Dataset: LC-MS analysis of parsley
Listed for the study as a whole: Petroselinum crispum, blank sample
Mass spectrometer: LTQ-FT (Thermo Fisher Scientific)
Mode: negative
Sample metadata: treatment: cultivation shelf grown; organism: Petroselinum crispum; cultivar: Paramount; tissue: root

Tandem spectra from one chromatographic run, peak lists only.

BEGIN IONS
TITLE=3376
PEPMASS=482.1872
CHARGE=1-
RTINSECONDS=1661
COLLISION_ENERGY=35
373.1967 100
438.3088 92
353.3061 58
446.2162 17
188.0023 16
464.3159 14
144.1173 13
230.1545 11
444.1433 11
463.1847 9
179.0509 9
299.2448 8
396.2461 8
350.3387 7
END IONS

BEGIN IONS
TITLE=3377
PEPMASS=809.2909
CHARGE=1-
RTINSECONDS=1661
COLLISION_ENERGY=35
792.5950 100
524.1431 94
724.3099 84
602.9670 55
773.3528 48
765.7728 48
788.6708 39
629.3608 39
496.9987 37
561.3497 34
708.3304 30
673.3922 24
645.1470 23
749.4013 18
END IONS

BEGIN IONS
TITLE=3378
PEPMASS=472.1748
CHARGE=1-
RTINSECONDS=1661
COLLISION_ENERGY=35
354.2432 100
353.2304 55
428.2398 10
END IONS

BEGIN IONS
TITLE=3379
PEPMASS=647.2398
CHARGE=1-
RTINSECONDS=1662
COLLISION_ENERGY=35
604.4918 100
353.2060 80
561.5999 49
519.3121 32
271.9632 28
323.1582 26
550.3026 24
603.3497 24
404.3618 22
249.1257 22
556.0916 22
562.4065 19
514.2687 19
614.4760 17
END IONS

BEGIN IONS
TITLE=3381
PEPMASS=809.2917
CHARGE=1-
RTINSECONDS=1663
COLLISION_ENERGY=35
515.3007 100
773.6015 82
424.8954 61
455.4375 59
306.9626 55
738.2255 54
789.9164 29
722.2552 28
706.8298 28
521.8842 21
778.2143 20
523.1840 20
784.5388 19
680.6110 16
END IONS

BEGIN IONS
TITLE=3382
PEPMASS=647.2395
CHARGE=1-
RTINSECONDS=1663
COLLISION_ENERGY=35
588.2397 100
612.0641 98
583.6646 80
354.2386 79
530.3349 69
527.3926 66
568.1673 52
604.3467 45
446.9412 35
294.2875 32
306.3224 23
569.4449 22
389.1540 20
353.2812 19
END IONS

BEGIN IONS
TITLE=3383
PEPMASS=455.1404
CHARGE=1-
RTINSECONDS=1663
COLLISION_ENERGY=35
339.2342 100
408.9669 25
411.1888 16
368.9294 13
437.1268 12
379.2226 8
421.4970 6
341.2682 4
316.0393 4
362.8485 4
419.1118 3
END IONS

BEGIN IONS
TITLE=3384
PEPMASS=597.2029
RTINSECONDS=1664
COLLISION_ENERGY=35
240.9709 100
243.1201 4
END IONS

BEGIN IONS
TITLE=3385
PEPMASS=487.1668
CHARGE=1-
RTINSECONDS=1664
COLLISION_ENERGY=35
467.2497 100
469.3054 93
396.9923 30
442.4897 22
307.1540 21
312.7928 17
415.0874 16
309.0530 15
355.3195 14
372.1716 14
441.0865 13
295.0280 13
306.1694 12
468.1934 12
END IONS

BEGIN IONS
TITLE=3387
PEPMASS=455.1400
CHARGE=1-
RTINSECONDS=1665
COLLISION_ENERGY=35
339.1926 100
409.1895 48
411.2369 37
341.2608 11
437.4702 7
138.9907 6
369.2483 6
438.9168 5
279.0910 4
333.3416 4
408.2610 3
322.1206 3
END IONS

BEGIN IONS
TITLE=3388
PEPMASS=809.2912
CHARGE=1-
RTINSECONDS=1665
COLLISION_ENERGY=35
792.6041 100
634.9840 92
734.5004 63
652.4676 61
471.4516 60
538.4599 42
523.0912 41
724.4352 23
493.2000 23
681.1457 21
766.5546 20
437.1302 16
673.4758 16
695.9327 16
END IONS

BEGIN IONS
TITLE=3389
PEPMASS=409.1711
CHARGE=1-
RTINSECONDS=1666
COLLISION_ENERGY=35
369.2700 100
351.1630 35
END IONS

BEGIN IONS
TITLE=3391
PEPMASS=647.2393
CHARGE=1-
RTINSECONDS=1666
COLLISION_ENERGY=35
569.2872 100
534.5668 16
276.9747 12
603.2967 9
632.3561 7
468.0645 6
410.2553 6
357.0594 6
600.9464 6
273.2990 6
306.0729 5
473.3630 5
222.1590 5
609.7739 4
END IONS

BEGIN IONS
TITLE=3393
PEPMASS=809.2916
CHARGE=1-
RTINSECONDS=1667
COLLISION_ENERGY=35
724.1592 100
792.5751 81
674.3004 74
726.3044 68
453.3790 54
457.3023 48
690.3171 43
677.0140 36
716.1468 36
752.4186 32
762.5218 30
562.2328 30
622.1161 25
341.1011 24
END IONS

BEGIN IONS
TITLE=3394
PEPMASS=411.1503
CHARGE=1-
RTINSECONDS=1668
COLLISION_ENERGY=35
369.1965 100
351.2409 32
393.2260 4
207.0045 4
273.2595 3
END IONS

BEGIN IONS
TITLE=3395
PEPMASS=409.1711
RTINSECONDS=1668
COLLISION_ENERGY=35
164.9829 100
241.0139 97
178.9139 68
361.2343 68
211.1280 64
322.9352 54
363.2400 52
391.4409 41
364.8831 28
329.1415 25
175.1330 23
376.9976 22
372.9443 20
186.9068 19
END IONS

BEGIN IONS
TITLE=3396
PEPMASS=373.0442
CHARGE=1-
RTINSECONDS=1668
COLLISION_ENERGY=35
329.0905 100
287.0759 47
355.0681 5
END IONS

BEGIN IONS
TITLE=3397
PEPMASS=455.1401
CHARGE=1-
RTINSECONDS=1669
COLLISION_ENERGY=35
411.2474 100
339.2320 8
413.2934 6
293.2156 5
342.2679 4
END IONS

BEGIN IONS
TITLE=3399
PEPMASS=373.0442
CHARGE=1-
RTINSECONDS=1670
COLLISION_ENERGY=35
329.1016 100
287.1048 48
355.1861 4
END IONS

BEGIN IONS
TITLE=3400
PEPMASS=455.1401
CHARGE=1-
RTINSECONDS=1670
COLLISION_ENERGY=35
412.2226 100
341.3455 12
410.2682 11
438.2834 9
378.2119 7
324.3300 7
418.1108 7
411.1773 6
436.2419 5
437.1032 5
340.1969 4
372.4282 4
394.3805 4
408.2964 4
END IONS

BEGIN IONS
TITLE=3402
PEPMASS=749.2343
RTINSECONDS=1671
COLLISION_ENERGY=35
476.1650 100
721.8400 88
467.2483 86
731.4243 61
607.3149 51
369.0847 35
732.5405 31
565.2327 15
441.9619 14
454.8223 13
713.1906 12
569.2281 10
705.2942 10
653.1796 10
END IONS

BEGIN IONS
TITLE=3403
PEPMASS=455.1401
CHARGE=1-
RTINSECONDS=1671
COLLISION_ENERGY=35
411.1459 100
413.1537 12
339.1681 7
342.2422 4
412.3891 4
244.1628 3
END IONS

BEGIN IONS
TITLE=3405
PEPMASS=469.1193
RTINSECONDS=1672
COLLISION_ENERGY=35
425.2495 100
423.2573 4
END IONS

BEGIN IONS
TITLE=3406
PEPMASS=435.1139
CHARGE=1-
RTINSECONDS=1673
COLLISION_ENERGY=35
417.0977 100
375.1708 75
259.1352 36
175.0064 32
161.0559 20
373.0922 15
317.1986 15
399.2623 13
306.0525 12
220.1042 12
156.9540 11
348.2192 10
415.1964 8
192.9874 8
END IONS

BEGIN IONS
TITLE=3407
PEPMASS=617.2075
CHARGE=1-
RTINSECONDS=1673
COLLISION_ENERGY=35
409.2132 100
573.0820 64
495.3777 48
499.5634 42
432.9395 38
571.1354 34
599.2828 30
483.2711 29
536.2269 21
537.0233 20
306.2946 20
390.3083 19
572.2083 18
481.2557 14
END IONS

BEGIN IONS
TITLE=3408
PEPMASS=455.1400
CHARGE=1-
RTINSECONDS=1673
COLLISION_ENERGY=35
412.2024 100
410.0846 26
438.2054 21
335.3208 18
419.9887 11
439.2297 9
209.9822 8
341.3721 7
294.1281 6
287.9839 6
280.0613 6
413.0046 6
370.0740 5
417.9095 5
END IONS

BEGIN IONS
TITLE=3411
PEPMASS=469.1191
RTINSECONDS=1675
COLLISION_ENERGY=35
425.1903 100
341.1604 5
423.2531 4
408.2993 3
END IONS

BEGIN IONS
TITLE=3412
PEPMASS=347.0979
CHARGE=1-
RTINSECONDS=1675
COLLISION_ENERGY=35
301.1701 100
END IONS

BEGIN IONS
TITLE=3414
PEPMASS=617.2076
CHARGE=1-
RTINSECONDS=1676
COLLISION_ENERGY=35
573.2741 100
499.5255 98
599.4239 52
581.6688 50
571.1585 46
437.3186 36
481.0527 26
495.4409 22
203.1117 20
598.0469 18
479.5251 18
441.9131 18
432.3159 16
443.0728 15
END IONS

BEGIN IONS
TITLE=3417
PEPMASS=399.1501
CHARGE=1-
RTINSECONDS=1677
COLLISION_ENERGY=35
353.1927 100
END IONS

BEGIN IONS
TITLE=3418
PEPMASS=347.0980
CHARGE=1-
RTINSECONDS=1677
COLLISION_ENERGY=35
301.1098 100
END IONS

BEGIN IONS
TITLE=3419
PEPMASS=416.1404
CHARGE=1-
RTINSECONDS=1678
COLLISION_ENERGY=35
399.1371 100
373.1178 44
277.0447 28
293.1098 26
397.4115 24
337.2383 19
217.1994 16
267.1500 16
154.9179 12
122.9187 11
161.0711 9
174.9831 6
284.2354 6
302.2910 6
END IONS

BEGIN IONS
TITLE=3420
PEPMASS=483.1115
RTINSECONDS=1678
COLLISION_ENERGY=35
437.1324 100
353.1937 69
373.2107 65
399.0801 51
321.0906 22
465.1412 20
439.1840 19
354.3376 17
463.9559 14
364.4454 9
349.2967 7
219.1275 7
397.2460 7
323.0059 5
END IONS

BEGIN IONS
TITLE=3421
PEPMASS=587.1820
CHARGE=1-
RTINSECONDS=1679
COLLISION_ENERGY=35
543.2165 100
483.1098 10
501.2747 7
END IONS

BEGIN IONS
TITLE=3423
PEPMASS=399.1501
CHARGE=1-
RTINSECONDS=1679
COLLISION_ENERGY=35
353.1906 100
END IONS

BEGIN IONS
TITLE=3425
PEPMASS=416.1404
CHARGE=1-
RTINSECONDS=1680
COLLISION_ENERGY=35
337.1944 100
399.3087 99
397.3858 52
175.0057 23
216.9395 20
373.3195 16
306.2253 16
382.3877 15
294.8266 13
285.0720 13
157.0415 13
283.2475 11
123.0826 10
372.4558 10
END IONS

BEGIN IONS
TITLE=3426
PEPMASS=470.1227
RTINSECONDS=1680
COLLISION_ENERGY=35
426.2241 100
425.2214 14
341.2424 7
END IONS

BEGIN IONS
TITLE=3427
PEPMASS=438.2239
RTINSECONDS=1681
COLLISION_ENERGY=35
353.2257 100
406.0748 20
420.1403 14
348.3040 12
305.8245 10
320.2175 10
253.2843 9
346.1644 8
375.9498 7
223.2319 7
352.2527 7
364.2446 4
378.2179 4
143.0647 4
END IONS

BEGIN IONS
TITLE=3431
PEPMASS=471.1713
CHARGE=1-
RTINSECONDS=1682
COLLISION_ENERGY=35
353.3058 100
427.3154 3
END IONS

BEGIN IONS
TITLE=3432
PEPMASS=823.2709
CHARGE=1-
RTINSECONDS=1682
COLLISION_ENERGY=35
793.4970 100
624.4492 49
804.8921 36
736.4457 26
789.8662 21
583.6718 21
779.3555 16
815.0765 13
381.3423 13
613.2982 12
780.3195 10
691.3286 8
760.4440 8
714.3659 8
END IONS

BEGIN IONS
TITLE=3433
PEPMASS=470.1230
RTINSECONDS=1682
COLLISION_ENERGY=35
426.2339 100
425.2943 15
341.2876 3
END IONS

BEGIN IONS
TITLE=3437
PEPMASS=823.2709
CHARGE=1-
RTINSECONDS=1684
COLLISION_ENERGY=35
793.5486 100
805.5161 27
792.9180 22
727.2205 21
501.1810 21
529.4208 13
804.2389 13
287.2077 13
378.4518 13
760.5247 13
468.0414 10
736.3712 10
718.5105 9
799.4438 8
END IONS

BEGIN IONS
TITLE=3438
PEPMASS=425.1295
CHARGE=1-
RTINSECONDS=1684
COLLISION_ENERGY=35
321.2383 100
201.0594 57
263.0369 48
407.2837 24
365.2120 24
261.1042 20
199.0223 20
262.0687 19
207.1779 18
200.1422 16
175.0061 14
217.0643 14
216.0618 11
243.8522 6
END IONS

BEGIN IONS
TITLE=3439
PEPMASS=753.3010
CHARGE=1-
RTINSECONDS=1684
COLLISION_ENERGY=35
733.3248 100
651.8688 16
622.6686 14
735.2728 12
398.4094 10
673.3138 9
621.6281 8
397.2502 7
620.1799 6
432.0072 6
655.4197 5
741.7276 5
598.2153 5
531.0297 4
END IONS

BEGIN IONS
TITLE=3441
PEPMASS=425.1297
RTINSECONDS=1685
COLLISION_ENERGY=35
321.2135 100
262.1109 75
201.0218 74
263.1012 67
261.0680 52
199.0618 46
199.9817 33
365.2430 32
217.0385 26
207.1579 23
407.1323 23
174.9857 16
339.3360 15
216.0089 13
END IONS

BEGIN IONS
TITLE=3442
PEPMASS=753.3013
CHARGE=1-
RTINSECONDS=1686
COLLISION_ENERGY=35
733.3049 100
707.2651 17
404.2394 9
621.3536 8
709.6130 8
415.2188 6
397.8674 6
378.1766 5
638.5479 5
545.6601 4
555.4495 4
705.2859 4
480.4697 4
717.1372 4
END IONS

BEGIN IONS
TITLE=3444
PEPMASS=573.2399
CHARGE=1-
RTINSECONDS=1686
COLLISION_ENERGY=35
555.1939 100
441.1524 77
529.5122 68
445.1536 47
349.1042 38
527.0248 35
397.3568 35
511.3974 33
218.8567 32
475.2036 31
308.1121 27
411.1097 25
495.2566 17
409.1384 16
END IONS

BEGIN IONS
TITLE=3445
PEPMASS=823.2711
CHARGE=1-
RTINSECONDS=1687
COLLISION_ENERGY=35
780.0381 100
523.1556 60
672.5224 56
743.2625 46
470.0400 37
452.5081 33
781.2811 31
794.3157 26
807.6849 26
509.1489 25
806.9959 19
775.7772 14
659.7473 13
471.2212 12
END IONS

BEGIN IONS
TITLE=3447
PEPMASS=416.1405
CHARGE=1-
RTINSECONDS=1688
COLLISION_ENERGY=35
371.4430 100
398.1566 86
397.2213 30
326.2953 26
338.0615 17
332.3540 11
199.0724 9
END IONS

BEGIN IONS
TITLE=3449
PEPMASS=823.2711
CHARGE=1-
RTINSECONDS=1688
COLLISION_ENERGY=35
779.9178 100
736.1439 81
695.2502 74
691.8756 73
471.2125 60
353.1026 55
418.6970 49
800.8083 45
524.2809 44
436.3739 39
793.5035 39
728.5076 37
461.0233 37
680.1346 19
END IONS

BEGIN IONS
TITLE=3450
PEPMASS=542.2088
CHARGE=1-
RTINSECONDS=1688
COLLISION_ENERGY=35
524.1965 100
187.9787 42
306.2637 38
497.8084 32
496.2927 31
410.1507 29
450.3221 23
511.7899 16
522.9598 15
424.4288 15
495.6744 15
407.0086 15
352.2351 12
373.1654 11
END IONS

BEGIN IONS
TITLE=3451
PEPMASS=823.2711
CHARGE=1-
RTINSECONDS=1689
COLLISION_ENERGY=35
807.1805 100
737.5862 89
795.4412 84
603.0648 58
667.1259 46
519.5264 36
764.9684 22
794.5194 19
780.3851 16
523.5930 16
471.1223 16
341.8492 15
781.1929 15
532.3190 14
END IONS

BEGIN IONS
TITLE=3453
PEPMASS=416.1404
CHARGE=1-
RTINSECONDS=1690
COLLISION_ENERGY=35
398.1555 100
372.3593 50
277.1080 47
396.3691 24
373.2881 11
END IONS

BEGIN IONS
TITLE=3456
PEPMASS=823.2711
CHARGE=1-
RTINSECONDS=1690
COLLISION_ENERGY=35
793.7554 100
778.7448 95
762.2393 56
519.4107 44
544.3286 32
539.1695 30
691.8511 28
732.4280 26
605.3354 24
736.3832 24
367.4212 23
806.4860 18
648.0392 16
804.1300 14
END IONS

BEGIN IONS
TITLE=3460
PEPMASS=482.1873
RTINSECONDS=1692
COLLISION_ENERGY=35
353.1954 100
438.2796 34
377.2339 26
463.5682 22
464.3759 16
292.9876 13
437.2129 12
394.2610 11
395.1861 10
382.3147 8
362.0210 7
390.2123 6
339.1371 6
341.1631 5
END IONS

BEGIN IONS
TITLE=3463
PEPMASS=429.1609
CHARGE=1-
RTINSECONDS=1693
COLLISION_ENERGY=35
383.1732 100
385.3340 32
343.2418 13
353.3092 12
337.3009 9
401.0789 6
226.2057 6
357.4362 6
END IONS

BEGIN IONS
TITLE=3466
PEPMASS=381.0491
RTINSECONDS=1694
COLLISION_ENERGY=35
241.0092 100
355.1858 3
END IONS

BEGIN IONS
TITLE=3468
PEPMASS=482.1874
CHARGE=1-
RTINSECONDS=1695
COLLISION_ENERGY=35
438.2176 100
353.2535 83
463.2528 42
446.3146 40
361.1110 34
395.3566 31
464.1735 20
437.3886 20
436.4698 20
409.2693 17
179.2144 15
393.1258 14
260.1148 13
368.0472 13
END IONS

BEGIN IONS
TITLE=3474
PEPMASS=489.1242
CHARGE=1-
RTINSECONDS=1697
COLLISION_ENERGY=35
337.2303 100
151.0198 92
471.1687 85
445.1919 68
409.2282 49
254.1582 28
272.1530 20
470.0835 19
397.2948 17
442.0956 13
318.9775 13
443.0687 11
428.0783 10
174.9935 9
END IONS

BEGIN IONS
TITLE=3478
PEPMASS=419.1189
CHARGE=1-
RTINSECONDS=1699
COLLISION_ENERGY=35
375.2639 100
357.0979 74
301.2214 14
212.9708 14
332.9963 13
287.2192 12
383.2818 11
380.4166 10
403.4757 9
161.1532 8
304.2945 8
374.2271 6
153.1156 6
253.1025 5
END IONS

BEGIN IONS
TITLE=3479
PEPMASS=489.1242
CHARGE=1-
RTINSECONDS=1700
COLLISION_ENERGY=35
471.2846 100
337.1777 74
151.0072 66
445.2462 61
409.1882 27
272.1173 18
254.1487 16
157.0702 14
442.9814 13
217.1486 12
174.8776 12
470.3534 10
277.0652 9
319.1880 8
END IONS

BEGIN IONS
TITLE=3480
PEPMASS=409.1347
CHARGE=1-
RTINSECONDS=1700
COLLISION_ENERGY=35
241.0044 100
363.1466 25
391.2876 11
211.1083 7
166.9183 6
349.2068 6
365.0418 3
END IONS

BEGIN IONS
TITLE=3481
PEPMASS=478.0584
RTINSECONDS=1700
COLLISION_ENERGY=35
460.1688 100
394.2247 46
412.2244 24
350.3154 15
381.9116 11
426.1705 10
366.1476 9
444.2122 7
442.1123 7
368.3459 7
338.0498 5
432.0468 4
416.0880 4
434.1884 4
END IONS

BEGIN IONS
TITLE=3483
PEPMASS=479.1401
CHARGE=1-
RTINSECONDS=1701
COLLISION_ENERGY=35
433.1451 100
461.2441 34
460.1372 25
395.1938 20
412.2788 11
413.2503 11
394.2091 10
350.1701 8
369.1916 7
383.1595 7
351.2961 6
196.8114 4
263.0860 4
331.9632 4
END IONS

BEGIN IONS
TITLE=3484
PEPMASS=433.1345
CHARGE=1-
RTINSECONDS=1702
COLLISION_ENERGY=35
301.0988 100
161.0259 22
139.0561 16
END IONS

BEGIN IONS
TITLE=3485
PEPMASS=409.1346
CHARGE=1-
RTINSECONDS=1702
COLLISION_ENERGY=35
240.9756 100
363.2593 14
391.2149 6
211.0818 4
167.0753 4
END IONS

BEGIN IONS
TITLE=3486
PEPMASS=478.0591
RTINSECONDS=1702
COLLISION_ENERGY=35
460.0540 100
394.2128 51
412.2460 26
350.1906 23
382.1810 14
366.1945 12
426.1343 11
432.0982 9
434.0148 8
416.2631 6
195.9500 6
368.2381 5
400.0959 5
442.0234 5
END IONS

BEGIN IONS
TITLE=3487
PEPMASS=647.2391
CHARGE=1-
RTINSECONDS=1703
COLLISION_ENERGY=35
353.2236 100
603.3099 49
629.4464 43
528.9005 35
248.8588 28
213.1397 26
628.7896 25
585.1050 22
636.4654 21
505.1853 19
503.4358 17
561.3114 16
559.4980 13
601.1662 12
END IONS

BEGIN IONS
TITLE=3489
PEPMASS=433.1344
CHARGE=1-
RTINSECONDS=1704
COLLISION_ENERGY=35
301.1502 100
161.0099 23
138.9215 11
END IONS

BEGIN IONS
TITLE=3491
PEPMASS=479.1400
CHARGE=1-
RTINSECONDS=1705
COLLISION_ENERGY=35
436.2134 100
434.2118 87
462.1556 83
461.2050 66
433.2243 47
395.0920 35
435.4104 26
394.0956 25
392.9986 23
413.2660 21
350.1370 18
293.0402 18
414.0126 16
412.2867 12
END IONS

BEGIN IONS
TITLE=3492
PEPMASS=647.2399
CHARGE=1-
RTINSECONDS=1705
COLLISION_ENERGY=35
353.3254 100
628.9771 71
601.2349 48
603.5196 38
517.1370 21
482.2402 17
573.9820 16
396.1790 10
465.9847 10
213.1446 9
483.8879 9
527.2180 8
485.2557 8
587.5688 8
END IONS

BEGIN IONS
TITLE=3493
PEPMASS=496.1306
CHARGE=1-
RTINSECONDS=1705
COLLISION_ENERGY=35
433.2978 100
477.4834 61
379.2642 61
478.2167 57
407.9306 48
432.2183 47
450.2296 46
400.3570 39
449.5204 36
380.0908 19
377.6620 17
412.2694 16
419.9461 16
262.0154 16
END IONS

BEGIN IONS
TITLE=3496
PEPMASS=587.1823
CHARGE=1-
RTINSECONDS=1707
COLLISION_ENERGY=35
543.2581 100
248.8748 8
292.6994 7
501.3181 7
483.3660 7
489.2081 3
END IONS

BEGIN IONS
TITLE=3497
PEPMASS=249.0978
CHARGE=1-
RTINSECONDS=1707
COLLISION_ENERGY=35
219.0314 100
231.1506 86
221.0463 83
205.1312 69
203.0443 52
141.1609 48
159.1624 45
232.2788 39
192.0344 31
218.2001 29
164.0011 26
233.8265 23
126.8328 22
167.1063 21
END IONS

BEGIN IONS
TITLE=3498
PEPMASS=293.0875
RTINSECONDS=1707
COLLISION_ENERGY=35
275.1039 100
249.0652 17
169.0609 11
155.9542 10
251.2433 8
246.8250 7
233.2379 7
205.0895 7
257.2853 6
221.1106 6
145.1230 4
125.1571 4
225.2066 3
173.9932 3
END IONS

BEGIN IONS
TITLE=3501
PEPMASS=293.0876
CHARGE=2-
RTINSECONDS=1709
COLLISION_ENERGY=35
275.2047 100
249.0876 46
245.4092 11
161.2238 11
276.3037 11
190.4339 7
180.9025 6
164.0395 5
189.0259 5
174.1949 4
233.0443 4
259.2046 3
273.9736 3
247.1931 3
END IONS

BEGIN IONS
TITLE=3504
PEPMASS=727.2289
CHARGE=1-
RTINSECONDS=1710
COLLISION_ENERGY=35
433.1845 100
667.2502 4
709.1960 4
END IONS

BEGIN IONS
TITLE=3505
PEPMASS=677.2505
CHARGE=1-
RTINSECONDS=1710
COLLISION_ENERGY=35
383.0881 100
512.0090 47
426.1409 34
248.9646 24
296.8350 15
633.3900 14
591.0074 14
475.0140 9
655.2625 9
641.2463 8
251.0832 8
613.1340 8
658.5156 7
353.1992 5
END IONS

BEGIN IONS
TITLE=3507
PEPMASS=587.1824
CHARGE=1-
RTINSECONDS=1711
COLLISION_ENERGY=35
544.2463 100
543.2657 60
502.3253 12
484.3380 8
248.9529 8
293.1046 7
293.8539 6
483.3538 4
250.2244 4
552.9830 4
END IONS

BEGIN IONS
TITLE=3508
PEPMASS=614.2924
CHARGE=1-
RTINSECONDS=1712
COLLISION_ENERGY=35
528.1890 100
570.5093 59
485.3500 49
578.3959 48
493.4346 47
439.4733 47
506.4822 42
569.4724 31
351.2797 27
250.1003 25
504.1759 22
536.8444 21
247.2885 17
568.2066 14
END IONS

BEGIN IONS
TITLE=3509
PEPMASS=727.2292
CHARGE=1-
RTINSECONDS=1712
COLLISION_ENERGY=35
433.2204 100
434.1721 4
709.2014 3
END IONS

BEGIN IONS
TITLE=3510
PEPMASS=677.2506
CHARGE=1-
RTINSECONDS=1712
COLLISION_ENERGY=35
383.2863 100
248.9551 47
511.9619 38
426.2449 33
633.1043 23
640.8286 20
472.4905 15
380.4144 15
525.2812 10
297.0082 9
659.2438 8
615.2636 7
454.4131 7
382.2678 7
END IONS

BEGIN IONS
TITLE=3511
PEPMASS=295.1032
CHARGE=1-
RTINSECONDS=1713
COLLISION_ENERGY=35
251.1702 100
231.0708 33
277.0499 25
279.0402 24
155.8225 18
222.0397 14
250.0931 12
215.2268 11
197.2139 9
164.0645 9
259.0365 8
237.1978 6
276.2310 6
234.1356 5
END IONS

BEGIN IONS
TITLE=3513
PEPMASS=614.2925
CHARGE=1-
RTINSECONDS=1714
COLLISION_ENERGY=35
570.3317 100
526.0618 78
424.2019 77
305.9979 73
434.2623 58
307.2754 55
586.4063 51
315.8666 46
259.9772 33
439.2628 29
569.3188 29
561.4895 24
454.3077 23
571.4565 22
END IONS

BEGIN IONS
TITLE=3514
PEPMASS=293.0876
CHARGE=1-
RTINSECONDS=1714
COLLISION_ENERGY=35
251.2965 100
248.9462 61
289.1526 36
164.0075 27
252.1938 26
177.1121 23
162.1038 21
161.0610 18
260.8580 15
209.0544 13
128.1674 12
253.1609 11
189.0590 11
264.2763 10
END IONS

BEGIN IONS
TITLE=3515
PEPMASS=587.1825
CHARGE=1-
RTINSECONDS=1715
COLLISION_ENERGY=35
545.2706 100
485.0863 35
571.3121 30
503.2800 26
249.1708 24
421.2007 16
457.0873 14
249.9851 13
497.0482 9
543.8288 9
384.2708 7
543.1241 6
450.3190 5
388.4774 5
END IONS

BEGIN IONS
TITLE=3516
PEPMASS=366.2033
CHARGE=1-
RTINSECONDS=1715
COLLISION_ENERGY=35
348.3198 100
320.2436 50
304.0339 28
333.6973 15
279.0916 15
293.8883 14
238.2252 13
249.9441 12
180.1274 10
217.2455 10
158.0645 8
277.1550 8
241.2390 7
145.1263 6
END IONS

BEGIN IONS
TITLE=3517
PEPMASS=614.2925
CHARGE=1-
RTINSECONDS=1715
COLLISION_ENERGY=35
571.2293 100
597.8066 26
597.1822 21
487.4216 18
529.4840 17
424.3909 15
569.1928 13
489.9041 9
349.9783 9
271.2615 7
555.3253 6
421.4525 5
461.2584 5
567.0427 4
END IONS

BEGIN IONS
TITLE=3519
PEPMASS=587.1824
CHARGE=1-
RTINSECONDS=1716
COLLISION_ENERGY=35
545.0864 100
294.0416 31
248.9356 30
571.5646 27
543.1579 26
484.2743 21
250.9899 21
294.9681 18
292.6865 17
250.0182 17
581.0060 12
459.7467 11
207.0403 11
457.7042 9
END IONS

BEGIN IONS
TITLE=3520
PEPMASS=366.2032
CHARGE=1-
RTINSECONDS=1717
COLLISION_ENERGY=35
348.3591 100
347.7279 92
344.6509 87
279.0742 73
320.2549 55
349.4272 41
302.1501 31
322.1580 21
268.2144 17
186.1662 16
338.3173 11
272.0620 10
END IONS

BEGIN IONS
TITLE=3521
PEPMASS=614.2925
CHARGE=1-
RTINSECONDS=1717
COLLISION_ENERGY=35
529.0528 100
597.3372 60
508.9753 20
569.0573 17
377.0423 16
573.2421 15
571.2271 15
368.2966 14
553.6447 11
429.2368 11
375.4427 10
451.2343 8
497.4461 7
321.3001 7
END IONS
